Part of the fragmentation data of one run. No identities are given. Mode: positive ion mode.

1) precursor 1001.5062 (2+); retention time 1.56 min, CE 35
MZ | Abund
173.4627 | 8882
254.3613 | 1415
275.0507 | 1368
745.3845 | 1421
817.4130 | 1663
942.9647 | 1500
977.0197 | 1539
992.9949 | 2286
1001.5097 | 10000
1046.1335 | 1700

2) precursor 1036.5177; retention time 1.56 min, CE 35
MZ | Abund
155.0812 | 5882
171.0761 | 8314
226.1183 | 10000
385.9526 | 5488
470.2493 | 5520
472.8156 | 5255
527.7612 | 5689
621.0182 | 6341
671.4316 | 5344
756.8677 | 6431

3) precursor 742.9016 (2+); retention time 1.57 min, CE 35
MZ | Abund
127.0864 | 1227
129.1021 | 876
155.0813 | 1183
169.1333 | 1205
171.0764 | 815
173.4572 | 3394
173.4667 | 1394
254.1498 | 804
742.8992 | 10000
1034.5760 | 683

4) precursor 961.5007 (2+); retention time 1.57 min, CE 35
MZ | Abund
155.0813 | 1201
169.1331 | 714
171.0765 | 1185
173.4608 | 7080
242.1496 | 1221
268.1288 | 1243
325.1499 | 728
677.3032 | 665
951.9672 | 851
961.4975 | 10000

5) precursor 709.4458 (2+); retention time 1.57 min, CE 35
MZ | Abund
127.0864 | 1094
133.0857 | 10000
155.0812 | 1107
173.4569 | 3457
173.4664 | 1948
177.1119 | 4185
199.1251 | 1450
221.1383 | 2418
243.1510 | 1080
353.2188 | 1281

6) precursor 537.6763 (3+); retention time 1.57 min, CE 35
MZ | Abund
173.4566 | 10000
173.4659 | 7646
177.1119 | 9409
221.1383 | 8740
229.6503 | 2214
270.4839 | 1987
271.4834 | 1989
776.7188 | 2123
1101.6899 | 2231
1589.9265 | 2463

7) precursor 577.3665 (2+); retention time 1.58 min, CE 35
MZ | Abund
133.0857 | 9805
173.4591 | 10000
177.1119 | 4065
199.1253 | 1857
221.1380 | 2969
243.1507 | 1085
397.2431 | 1149
560.3881 | 1078
855.5105 | 1206
916.5698 | 1522

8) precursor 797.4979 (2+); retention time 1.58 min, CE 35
MZ | Abund
133.0857 | 5024
155.0811 | 2039
173.4554 | 6533
173.4649 | 10000
177.1120 | 2983
268.1292 | 1387
276.4861 | 1302
482.5666 | 1262
878.8835 | 1407
989.7110 | 1462

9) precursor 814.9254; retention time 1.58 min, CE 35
MZ | Abund
115.0869 | 3193
127.0863 | 4209
128.0703 | 3455
129.1019 | 4861
169.1335 | 3755
171.0763 | 4478
226.1183 | 3271
461.7116 | 3237
797.8853 | 3057
814.9314 | 10000

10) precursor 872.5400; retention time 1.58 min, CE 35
MZ | Abund
155.0809 | 9712
171.0763 | 10000
242.1154 | 9822
294.8688 | 7995
316.9814 | 7906
353.2161 | 8143
396.1605 | 8655
424.5135 | 8680
627.0357 | 8253
810.4937 | 8160

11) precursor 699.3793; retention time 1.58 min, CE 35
MZ | Abund
86.0968 | 6206
127.0874 | 7402
128.0712 | 6675
129.1029 | 5625
143.0825 | 6230
155.0825 | 9141
169.1340 | 4705
171.0777 | 8394
268.1301 | 4866
699.3693 | 10000

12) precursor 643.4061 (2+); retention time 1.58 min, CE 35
MZ | Abund
133.0857 | 10000
169.1338 | 1108
173.4573 | 7065
173.4667 | 3091
177.1121 | 4111
221.1384 | 3328
459.2800 | 3438
627.4680 | 1226
909.0869 | 1097
1016.6655 | 1100

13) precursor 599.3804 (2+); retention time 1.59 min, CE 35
MZ | Abund
127.0863 | 1337
133.0856 | 10000
155.0814 | 1810
173.4561 | 6729
173.4659 | 6567
177.1120 | 4124
221.1385 | 2456
231.9926 | 1189
415.2538 | 3210
718.0224 | 1216

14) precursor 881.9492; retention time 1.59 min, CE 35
MZ | Abund
127.0865 | 8924
155.0813 | 10000
171.0763 | 7764
226.1182 | 8438
242.1500 | 8993
242.9145 | 7438
339.2026 | 9590
429.4822 | 9007
746.8303 | 7819
878.4531 | 8278

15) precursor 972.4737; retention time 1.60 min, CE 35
MZ | Abund
120.0805 | 1532
127.0862 | 1881
155.0818 | 2253
171.0763 | 2646
268.1287 | 1743
277.0602 | 1714
381.3670 | 1525
910.4987 | 2039
966.8360 | 1685
972.4879 | 10000

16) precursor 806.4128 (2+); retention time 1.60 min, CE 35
MZ | Abund
147.3578 | 2328
147.3674 | 911
147.3773 | 1031
155.0816 | 1226
173.4624 | 4238
226.1190 | 1259
242.1140 | 916
268.1288 | 1272
788.4079 | 924
806.4188 | 10000

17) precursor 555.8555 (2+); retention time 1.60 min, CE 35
MZ | Abund
127.0864 | 1414
129.1020 | 1515
133.0857 | 10000
155.0815 | 1427
173.4580 | 9590
173.4670 | 1908
177.1119 | 2651
221.1382 | 1857
371.2283 | 8232
539.4136 | 3679

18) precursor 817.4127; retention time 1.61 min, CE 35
MZ | Abund
127.0865 | 2607
129.1022 | 1726
155.0818 | 2212
171.0760 | 1683
226.1189 | 1873
270.9960 | 1398
279.9077 | 1392
317.1219 | 1462
656.8774 | 1398
817.4245 | 10000

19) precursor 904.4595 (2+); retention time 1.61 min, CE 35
MZ | Abund
147.3519 | 4120
147.3613 | 4075
155.0813 | 3611
169.1338 | 3580
171.0766 | 3563
173.4572 | 10000
173.4666 | 3960
226.1192 | 5045
339.2030 | 5557
887.6641 | 4449

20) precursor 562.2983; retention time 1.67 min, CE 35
MZ | Abund
86.0599 | 1128
87.0439 | 947
127.0864 | 845
129.1021 | 1006
171.0761 | 700
242.1502 | 585
250.1176 | 605
268.1291 | 739
463.2308 | 600
562.2968 | 10000

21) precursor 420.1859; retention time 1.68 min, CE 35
MZ | Abund
68.9465 | 183
70.0649 | 585
120.0806 | 285
133.9487 | 194
183.1129 | 167
278.1114 | 187
321.1234 | 530
374.1801 | 212
402.2111 | 338
420.1885 | 10000

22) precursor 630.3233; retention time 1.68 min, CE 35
MZ | Abund
86.0599 | 587
127.0866 | 516
128.0705 | 723
129.1020 | 487
155.0815 | 589
227.1028 | 1062
284.1247 | 1084
431.1939 | 912
474.2329 | 620
630.3232 | 10000

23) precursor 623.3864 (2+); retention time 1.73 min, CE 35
MZ | Abund
121.0646 | 5508
129.1019 | 2502
133.0857 | 10000
173.4560 | 3701
173.4658 | 3569
177.1120 | 4946
226.1190 | 2333
269.1537 | 3596
310.1395 | 2419
1124.6743 | 2394

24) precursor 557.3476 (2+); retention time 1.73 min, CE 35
MZ | Abund
105.0697 | 10000
121.0646 | 3442
133.0857 | 5596
173.4624 | 3613
177.1120 | 2668
221.1383 | 1357
226.1184 | 1743
269.1533 | 1587
297.1916 | 1663
992.5984 | 3010

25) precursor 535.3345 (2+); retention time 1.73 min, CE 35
MZ | Abund
105.0697 | 10000
121.0645 | 3281
133.0857 | 3489
147.3618 | 1218
173.4574 | 2302
177.1122 | 2058
221.1380 | 1074
225.1273 | 1100
269.1537 | 1071
948.5742 | 3000

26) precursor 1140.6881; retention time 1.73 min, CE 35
MZ | Abund
133.0857 | 10000
269.1549 | 4844
285.1558 | 4394
357.6974 | 4032
358.2602 | 4030
376.9323 | 4485
476.3855 | 4061
515.4609 | 4292
972.7382 | 4337
1085.0958 | 4711

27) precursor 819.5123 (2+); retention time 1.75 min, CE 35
MZ | Abund
227.1390 | 3875
312.1918 | 4048
326.2075 | 8276
411.2609 | 9546
453.2714 | 6353
552.3395 | 2822
637.3917 | 4841
722.4443 | 10000
807.4966 | 7715
821.5121 | 2355

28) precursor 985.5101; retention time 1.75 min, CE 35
MZ | Abund
120.0806 | 507
143.8862 | 479
161.9050 | 434
168.2153 | 555
179.9325 | 578
396.9178 | 609
581.6353 | 619
811.1436 | 642
909.1685 | 699
985.5123 | 10000

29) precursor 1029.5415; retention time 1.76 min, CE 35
MZ | Abund
133.9603 | 425
157.9222 | 501
187.9025 | 470
199.9436 | 485
224.0241 | 485
365.7615 | 671
524.5053 | 670
635.4572 | 701
789.2814 | 573
1029.5454 | 10000

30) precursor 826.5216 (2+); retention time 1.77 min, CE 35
MZ | Abund
227.1389 | 3542
326.2074 | 10000
411.2608 | 9062
467.2869 | 4512
651.4075 | 3276
722.4443 | 7822
723.4478 | 3582
736.4603 | 3042
821.5125 | 7021
822.5151 | 3928

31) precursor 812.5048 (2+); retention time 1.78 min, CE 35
MZ | Abund
227.1390 | 4912
312.1919 | 5522
326.2075 | 7515
411.2609 | 10000
439.2554 | 5391
623.3760 | 5137
708.4293 | 5635
722.4443 | 5781
793.4811 | 5122
807.4966 | 5493

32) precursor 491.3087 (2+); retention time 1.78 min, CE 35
MZ | Abund
105.0697 | 10000
121.0646 | 2839
133.0857 | 3743
165.0911 | 1151
173.4620 | 3862
177.1120 | 1733
221.1380 | 734
269.1536 | 978
843.4953 | 692
860.5181 | 2729

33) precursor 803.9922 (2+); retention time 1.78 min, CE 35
MZ | Abund
173.4560 | 9072
173.4655 | 10000
227.1391 | 4504
326.2069 | 5435
411.2608 | 7197
453.2712 | 3413
623.3749 | 3623
637.3919 | 3330
708.4271 | 4626
722.4427 | 5234

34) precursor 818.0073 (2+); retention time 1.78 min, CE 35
MZ | Abund
173.4619 | 10000
227.1388 | 3223
326.2074 | 7505
368.2191 | 3257
411.2604 | 8140
453.2716 | 3076
467.2874 | 4668
651.4081 | 2659
722.4442 | 4336
821.5100 | 3784

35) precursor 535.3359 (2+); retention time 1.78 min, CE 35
MZ | Abund
105.0697 | 8164
121.0646 | 2966
133.0858 | 5044
173.4573 | 10000
173.4669 | 4009
177.1120 | 2585
296.1464 | 3015
328.4825 | 1179
948.5703 | 1804
949.5800 | 1263

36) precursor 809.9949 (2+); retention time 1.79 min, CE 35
MZ | Abund
173.4613 | 10000
199.1441 | 1826
227.1390 | 2206
326.2075 | 4253
411.2610 | 4023
453.2708 | 1527
467.2857 | 2256
722.4438 | 2612
736.4612 | 1935
821.5104 | 1929

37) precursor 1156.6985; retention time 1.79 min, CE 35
MZ | Abund
133.0857 | 6025
147.0800 | 3745
181.0404 | 3030
225.1276 | 8809
373.2164 | 4797
428.8118 | 3198
646.2542 | 3054
758.4023 | 3123
826.0100 | 2808
1156.6920 | 10000

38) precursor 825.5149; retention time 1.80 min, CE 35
MZ | Abund
199.1439 | 5532
227.1391 | 4934
255.1339 | 4231
326.2074 | 10000
368.2183 | 2620
411.2611 | 7466
453.2714 | 2522
467.2868 | 3552
651.4069 | 2299
736.4620 | 2622

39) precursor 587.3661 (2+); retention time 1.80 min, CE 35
MZ | Abund
121.0645 | 1993
133.0857 | 4412
147.0802 | 2534
173.4591 | 5596
177.1120 | 1565
225.1272 | 3403
269.1535 | 1448
948.5717 | 2375
1052.6350 | 10000
1053.6375 | 2307

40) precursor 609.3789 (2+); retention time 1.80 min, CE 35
MZ | Abund
121.0645 | 2874
133.0857 | 5278
147.0801 | 2141
173.4561 | 3879
173.4659 | 3560
177.1120 | 2111
225.1272 | 4287
992.6024 | 1864
1096.6604 | 10000
1097.6642 | 1864

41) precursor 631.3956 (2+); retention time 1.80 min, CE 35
MZ | Abund
121.0647 | 2722
133.0858 | 4573
147.0804 | 3125
173.4634 | 9258
221.1384 | 1954
225.1272 | 5688
373.2163 | 1931
1123.6626 | 1803
1140.6866 | 10000
1141.6877 | 2025

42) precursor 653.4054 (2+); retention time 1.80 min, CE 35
MZ | Abund
121.0646 | 3118
133.0858 | 5732
147.0802 | 2720
173.4577 | 10000
173.4668 | 3550
177.1118 | 3164
225.1275 | 4795
373.2171 | 2216
1184.7119 | 5703
1185.7124 | 5073

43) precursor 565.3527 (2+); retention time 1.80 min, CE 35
MZ | Abund
133.0858 | 5132
159.0916 | 3442
173.4588 | 5273
225.1274 | 3662
258.1601 | 3452
286.1552 | 3342
385.2244 | 2705
449.2187 | 3787
548.2866 | 7695
1008.6089 | 10000

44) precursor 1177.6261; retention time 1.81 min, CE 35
MZ | Abund
123.1649 | 608
132.0507 | 579
135.1597 | 581
154.8842 | 721
163.9216 | 724
328.3522 | 882
366.4197 | 755
863.9913 | 963
1020.0089 | 1075
1177.6252 | 10000

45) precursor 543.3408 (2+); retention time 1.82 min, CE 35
MZ | Abund
105.0696 | 10000
121.0646 | 635
133.0857 | 1371
147.0802 | 678
173.4645 | 508
177.1118 | 435
225.1272 | 1029
947.5576 | 693
964.5841 | 4341
965.5875 | 867

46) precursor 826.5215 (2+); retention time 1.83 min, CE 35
MZ | Abund
173.4610 | 4604
227.1390 | 3542
326.2075 | 10000
368.2187 | 3247
411.2609 | 7998
453.2713 | 3235
467.2869 | 4922
722.4444 | 5664
821.5121 | 6055
822.5153 | 3621

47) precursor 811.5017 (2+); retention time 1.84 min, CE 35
MZ | Abund
173.4624 | 9307
199.1438 | 3447
227.1388 | 4458
312.1915 | 4358
326.2071 | 10000
411.2603 | 9521
453.2710 | 7793
637.3912 | 5107
722.4445 | 6440
807.4965 | 6777

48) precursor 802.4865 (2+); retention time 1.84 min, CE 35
MZ | Abund
173.4569 | 10000
173.4663 | 5156
326.2072 | 5947
411.2607 | 8662
453.2714 | 4177
708.4291 | 3794
722.4415 | 3792
804.4895 | 8706
804.5787 | 5132
807.4962 | 4150

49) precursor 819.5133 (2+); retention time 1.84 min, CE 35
MZ | Abund
227.1388 | 4253
312.1915 | 4885
326.2072 | 9995
411.2603 | 10000
453.2708 | 6802
637.3915 | 5190
722.4437 | 9561
723.4470 | 4109
807.4962 | 6489
808.4979 | 3547

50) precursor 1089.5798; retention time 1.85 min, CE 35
MZ | Abund
104.8503 | 462
133.9554 | 807
168.0281 | 813
381.7754 | 917
413.4136 | 910
706.2263 | 978
981.8424 | 948
1089.5745 | 10000

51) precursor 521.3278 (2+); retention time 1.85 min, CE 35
MZ | Abund
105.0696 | 10000
121.0645 | 714
133.0857 | 1100
147.0802 | 722
173.4561 | 679
173.4659 | 600
225.1273 | 955
903.5289 | 806
920.5574 | 3450
921.5603 | 714

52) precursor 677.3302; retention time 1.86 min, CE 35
MZ | Abund
89.0596 | 992
105.0698 | 3088
129.1022 | 1027
133.0863 | 1266
295.9137 | 786
355.0526 | 911
605.2568 | 1015
677.3304 | 10000

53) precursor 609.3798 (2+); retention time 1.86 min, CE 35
MZ | Abund
133.0857 | 6968
147.0804 | 3298
173.4612 | 9976
177.1119 | 3096
221.1386 | 2139
225.1272 | 6855
373.2165 | 2551
1079.6270 | 2250
1096.6609 | 10000
1097.6627 | 3225

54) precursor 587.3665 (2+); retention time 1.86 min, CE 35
MZ | Abund
121.0647 | 1415
133.0857 | 3894
147.0802 | 1614
173.4637 | 4351
177.1119 | 2125
225.1271 | 2769
948.5753 | 1860
1035.6066 | 1611
1052.6346 | 10000
1053.6366 | 2524

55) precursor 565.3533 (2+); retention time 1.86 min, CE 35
MZ | Abund
133.0857 | 4280
173.4558 | 3950
173.4655 | 4700
225.1275 | 2766
258.1599 | 3225
350.1507 | 2539
520.2905 | 2627
548.2867 | 7935
1008.6078 | 10000
1009.6119 | 2815

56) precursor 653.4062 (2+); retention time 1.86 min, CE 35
MZ | Abund
121.0647 | 3003
133.0857 | 10000
147.0803 | 3701
147.3586 | 2590
173.4625 | 6909
177.1119 | 2659
225.1273 | 7100
227.2003 | 3684
373.2174 | 3259
1184.7144 | 7378

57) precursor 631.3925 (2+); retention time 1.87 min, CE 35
MZ | Abund
121.0645 | 1257
133.0857 | 3330
147.0800 | 1134
173.4600 | 10000
177.1120 | 2028
221.1388 | 990
225.1271 | 3374
1123.6638 | 1409
1140.6891 | 4832
1141.6863 | 1348

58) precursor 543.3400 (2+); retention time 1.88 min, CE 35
MZ | Abund
105.0697 | 10000
121.0647 | 760
133.0857 | 1481
173.4564 | 1790
173.4659 | 1376
177.1122 | 724
225.1274 | 1266
947.5538 | 947
964.5842 | 3833
965.5872 | 1410

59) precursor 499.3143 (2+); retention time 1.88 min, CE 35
MZ | Abund
105.0697 | 10000
121.0647 | 598
133.0858 | 1055
147.0802 | 787
173.4630 | 2023
177.1119 | 702
225.1273 | 859
859.5060 | 646
876.5309 | 2908
877.5334 | 716

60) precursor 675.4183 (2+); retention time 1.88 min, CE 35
MZ | Abund
133.0857 | 8872
147.0801 | 3003
147.3472 | 2871
147.3571 | 5732
173.4569 | 10000
173.4664 | 4583
225.1275 | 5679
227.2009 | 3586
675.4282 | 4995
1228.7380 | 4551

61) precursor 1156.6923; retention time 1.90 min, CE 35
MZ | Abund
133.0858 | 8999
146.8852 | 2979
147.0798 | 4241
225.1275 | 9771
349.7953 | 3169
373.2165 | 4868
481.0952 | 3228
548.1072 | 3264
584.3531 | 3452
1156.6973 | 10000

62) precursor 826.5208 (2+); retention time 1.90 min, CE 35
MZ | Abund
227.1389 | 2739
326.2074 | 10000
411.2608 | 8232
467.2871 | 4832
651.4080 | 3015
722.4448 | 6392
723.4485 | 2734
736.4611 | 2761
821.5128 | 6118
822.5159 | 3425

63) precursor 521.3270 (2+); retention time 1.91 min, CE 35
MZ | Abund
105.0697 | 10000
121.0648 | 567
133.0858 | 1237
173.4574 | 2039
173.4667 | 718
177.1120 | 589
225.1277 | 835
903.5344 | 874
920.5573 | 3765
921.5606 | 1158

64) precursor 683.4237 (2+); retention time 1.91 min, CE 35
MZ | Abund
133.0857 | 5347
173.4548 | 2108
173.4638 | 7334
177.1120 | 1953
225.1272 | 2832
251.1427 | 3479
329.1899 | 2125
1140.6866 | 4138
1244.7484 | 10000
1245.7504 | 2554

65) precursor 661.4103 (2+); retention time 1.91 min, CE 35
MZ | Abund
133.0857 | 5239
147.3605 | 2078
173.4605 | 5020
225.1274 | 3403
251.1429 | 2961
329.1900 | 3059
373.2170 | 1711
1096.6608 | 4243
1200.7218 | 10000
1201.7302 | 2993

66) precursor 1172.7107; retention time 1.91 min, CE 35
MZ | Abund
177.1123 | 6914
251.1426 | 6914
329.1895 | 9019
330.8397 | 5537
380.6870 | 4880
477.2766 | 5005
789.6891 | 6289
817.7109 | 6108
1013.4725 | 5601
1172.7068 | 10000

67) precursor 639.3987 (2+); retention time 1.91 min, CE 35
MZ | Abund
133.0858 | 4253
173.4587 | 4202
225.1271 | 1769
251.1429 | 2769
329.1901 | 1804
373.2177 | 1169
1052.6357 | 2426
1139.6688 | 1343
1156.6975 | 10000
1157.7013 | 2335

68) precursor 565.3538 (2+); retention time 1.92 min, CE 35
MZ | Abund
121.0646 | 1910
133.0857 | 2998
147.0806 | 1761
173.4579 | 9307
173.4669 | 2290
225.1277 | 3433
548.2874 | 3489
904.5460 | 2311
1008.6088 | 10000
1009.6113 | 4282

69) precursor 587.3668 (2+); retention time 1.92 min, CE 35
MZ | Abund
133.0858 | 3223
147.0807 | 1398
173.4598 | 10000
177.1123 | 1426
225.1276 | 2512
227.2000 | 1267
269.1539 | 1198
1035.6095 | 1349
1052.6346 | 7324
1053.6376 | 1744

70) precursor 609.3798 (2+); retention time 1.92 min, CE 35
MZ | Abund
133.0857 | 5425
147.0802 | 2766
147.3531 | 4268
147.3643 | 3767
147.3743 | 2162
173.4640 | 7485
177.1124 | 3176
225.1274 | 5747
227.2004 | 5073
1096.6633 | 10000

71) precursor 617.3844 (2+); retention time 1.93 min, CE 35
MZ | Abund
133.0859 | 2317
173.4587 | 6030
225.1276 | 2532
251.1431 | 2776
329.1902 | 1161
373.2160 | 1117
1008.6098 | 2786
1095.6484 | 1400
1112.6713 | 10000
1113.6735 | 2424

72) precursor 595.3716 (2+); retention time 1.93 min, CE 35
MZ | Abund
133.0858 | 2673
147.3552 | 1270
173.4568 | 2014
225.1275 | 2271
251.1427 | 2144
329.1902 | 2070
964.5839 | 1676
1051.6189 | 1295
1068.6451 | 10000
1069.6475 | 2198

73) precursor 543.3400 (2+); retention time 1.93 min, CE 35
MZ | Abund
105.0697 | 10000
121.0647 | 740
133.0858 | 1202
147.0804 | 803
173.4549 | 714
173.4642 | 2693
225.1272 | 1110
964.4662 | 669
964.5843 | 4277
965.5880 | 883

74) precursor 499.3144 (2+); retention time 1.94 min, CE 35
MZ | Abund
105.0697 | 10000
121.0646 | 651
133.0856 | 886
147.3578 | 814
173.4592 | 1776
177.1116 | 512
225.1272 | 772
859.5054 | 760
876.5302 | 2651
877.5297 | 489

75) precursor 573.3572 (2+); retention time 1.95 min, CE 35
MZ | Abund
133.0856 | 4175
147.3620 | 1859
173.4567 | 3015
225.1274 | 3215
251.1431 | 3647
329.1898 | 2524
920.5533 | 1968
1007.5942 | 1888
1024.6184 | 10000
1025.6230 | 5942

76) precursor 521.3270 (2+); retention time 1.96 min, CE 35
MZ | Abund
105.0696 | 10000
121.0647 | 726
133.0856 | 1182
173.4550 | 1137
173.4641 | 3279
248.4669 | 561
269.1533 | 562
903.5286 | 1082
920.5570 | 3586
921.5590 | 1172

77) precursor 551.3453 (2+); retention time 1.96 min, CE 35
MZ | Abund
105.0697 | 10000
106.0730 | 588
133.0857 | 1148
173.4622 | 1754
225.1273 | 648
251.1427 | 767
329.1898 | 465
373.2168 | 540
980.5931 | 2695
981.5959 | 1426

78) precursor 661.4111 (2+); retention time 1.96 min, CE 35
MZ | Abund
133.0856 | 4392
173.4551 | 3860
173.4644 | 10000
177.1119 | 3337
251.1430 | 2954
329.1896 | 2098
1050.5293 | 1802
1096.6670 | 4270
1200.7227 | 9443
1201.7273 | 1873

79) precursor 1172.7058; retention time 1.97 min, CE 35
MZ | Abund
133.0856 | 7056
177.1120 | 2644
225.1274 | 3992
251.1432 | 7065
253.1590 | 2266
329.1902 | 6411
477.2782 | 4990
577.3481 | 2477
1155.6910 | 2292
1172.7006 | 10000

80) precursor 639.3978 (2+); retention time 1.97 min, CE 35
MZ | Abund
133.0857 | 3755
173.4557 | 2612
173.4652 | 3354
177.1121 | 1940
251.1433 | 2406
329.1890 | 2190
1052.6379 | 3401
1139.6737 | 2006
1156.6962 | 10000
1157.6970 | 2805

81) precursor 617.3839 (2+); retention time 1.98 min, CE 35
MZ | Abund
133.0857 | 3481
173.4637 | 6274
177.1123 | 1897
225.1274 | 2754
251.1433 | 2074
329.1905 | 1537
373.2173 | 1434
1008.6078 | 1868
1112.6710 | 10000
1113.6752 | 1675

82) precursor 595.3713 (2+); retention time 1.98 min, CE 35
MZ | Abund
133.0857 | 2668
173.4581 | 6250
173.4676 | 1606
225.1273 | 1460
251.1429 | 1967
329.1895 | 1785
964.5833 | 1844
1051.6222 | 885
1068.6445 | 10000
1069.6475 | 2247

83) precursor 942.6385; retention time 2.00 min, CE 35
MZ | Abund
133.0858 | 4329
177.1117 | 4338
247.2053 | 5098
282.9673 | 4028
290.1403 | 4119
328.1143 | 4365
617.5560 | 4666
700.3994 | 4868
925.6063 | 6040
942.6343 | 10000

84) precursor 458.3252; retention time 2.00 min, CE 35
MZ | Abund
71.0855 | 6891
106.8550 | 5490
114.9603 | 6935
121.0647 | 10000
122.9995 | 6233
131.0851 | 5871
133.0860 | 9675
150.1978 | 5499
185.8346 | 6130
236.1368 | 6046

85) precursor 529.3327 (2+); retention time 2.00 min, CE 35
MZ | Abund
105.0697 | 10000
133.0858 | 1125
173.4575 | 954
177.1120 | 626
225.1273 | 782
251.1430 | 948
329.1893 | 584
919.5401 | 1135
936.5670 | 3374
937.5660 | 556

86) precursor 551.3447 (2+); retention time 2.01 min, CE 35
MZ | Abund
105.0697 | 10000
133.0857 | 738
173.4565 | 2191
173.4661 | 1675
225.1270 | 704
251.1426 | 1265
329.1900 | 680
963.5665 | 803
980.5920 | 3633
981.5905 | 632

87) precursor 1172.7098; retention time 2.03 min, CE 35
MZ | Abund
133.0858 | 8838
178.9550 | 5503
277.3463 | 5728
370.1488 | 7080
453.1710 | 6953
506.9898 | 7402
537.7755 | 7744
1172.6987 | 10000

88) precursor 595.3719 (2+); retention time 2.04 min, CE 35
MZ | Abund
133.0856 | 2544
173.4589 | 10000
177.1116 | 1237
225.1276 | 1927
292.1313 | 1064
313.1858 | 1016
964.5869 | 2255
1003.8906 | 1227
1068.6436 | 5342
1069.6472 | 1464

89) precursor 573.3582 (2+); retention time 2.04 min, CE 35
MZ | Abund
133.0857 | 1895
173.4604 | 10000
177.1125 | 1227
225.1271 | 1735
882.7536 | 1168
920.5607 | 1227
990.4099 | 1259
1007.6038 | 1412
1024.6190 | 5723
1118.4950 | 1228

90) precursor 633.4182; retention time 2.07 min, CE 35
MZ | Abund
86.0485 | 1405
86.0571 | 1627
251.3037 | 1675
456.0420 | 1718
633.4155 | 10000

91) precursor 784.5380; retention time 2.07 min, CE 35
MZ | Abund
105.8854 | 5024
132.9799 | 5698
143.9814 | 5786
230.2485 | 9312
237.8379 | 6973
446.2089 | 7334
518.1401 | 7847
572.9547 | 6997
671.4506 | 10000
753.3553 | 7236

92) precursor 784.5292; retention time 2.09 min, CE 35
MZ | Abund
119.0510 | 2097
122.8673 | 2413
148.8413 | 2551
179.0627 | 2517
210.1625 | 2566
224.9798 | 2554
248.7539 | 2678
268.1748 | 2798
398.8391 | 2820
784.5348 | 10000

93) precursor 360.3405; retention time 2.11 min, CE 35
MZ | Abund
135.0044 | 465
163.0752 | 1085
184.2057 | 839
186.2213 | 696
264.8333 | 488
306.0018 | 450
321.7839 | 515
324.3627 | 10000
333.3719 | 476
360.3396 | 9604

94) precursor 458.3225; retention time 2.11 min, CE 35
MZ | Abund
71.0854 | 8159
83.9731 | 4207
89.0597 | 10000
225.0237 | 4634
334.8219 | 5400
434.6740 | 4385

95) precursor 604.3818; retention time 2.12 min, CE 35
MZ | Abund
85.0647 | 10000
89.0595 | 3813
97.0646 | 4165
129.0909 | 6616
147.1175 | 4253
177.1276 | 4988
463.9113 | 3142
524.4537 | 6035
567.5905 | 3184
586.4438 | 3501

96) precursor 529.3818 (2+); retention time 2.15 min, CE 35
MZ | Abund
105.0696 | 2069
133.0857 | 7471
173.4633 | 10000
177.1117 | 2283
221.1384 | 1730
248.5218 | 1620
361.0462 | 1663
425.8454 | 1730
452.3265 | 2556
512.3871 | 5986

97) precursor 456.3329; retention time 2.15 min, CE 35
MZ | Abund
70.9899 | 10000
153.1275 | 8032
345.3149 | 9741
454.6968 | 8296

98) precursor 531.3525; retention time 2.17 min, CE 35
MZ | Abund
140.1513 | 1929
260.1371 | 1960
312.7010 | 2072
328.2712 | 4571
372.1101 | 1893
417.4715 | 2497
457.4705 | 2299
531.3496 | 10000

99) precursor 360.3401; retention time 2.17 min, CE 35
MZ | Abund
70.9181 | 397
135.8196 | 442
186.2219 | 619
203.0467 | 553
217.0030 | 489
259.1090 | 591
324.3625 | 7124
353.1887 | 471
360.3396 | 10000

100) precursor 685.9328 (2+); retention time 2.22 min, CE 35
MZ | Abund
133.0857 | 2766
173.4569 | 10000
173.4664 | 5688
177.1124 | 3738
308.2945 | 2018
336.2897 | 3167
878.4824 | 2668
948.9541 | 1667
1034.5813 | 3174
1035.5781 | 1858

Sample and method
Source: Homo sapiens
Acquired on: Obitrap ID-X Tribrid
Time: 834 days post-mortem
Clinical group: deceased body donor
Method: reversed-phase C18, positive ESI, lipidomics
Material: tibial bone
Decomposition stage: Skeletonised
Data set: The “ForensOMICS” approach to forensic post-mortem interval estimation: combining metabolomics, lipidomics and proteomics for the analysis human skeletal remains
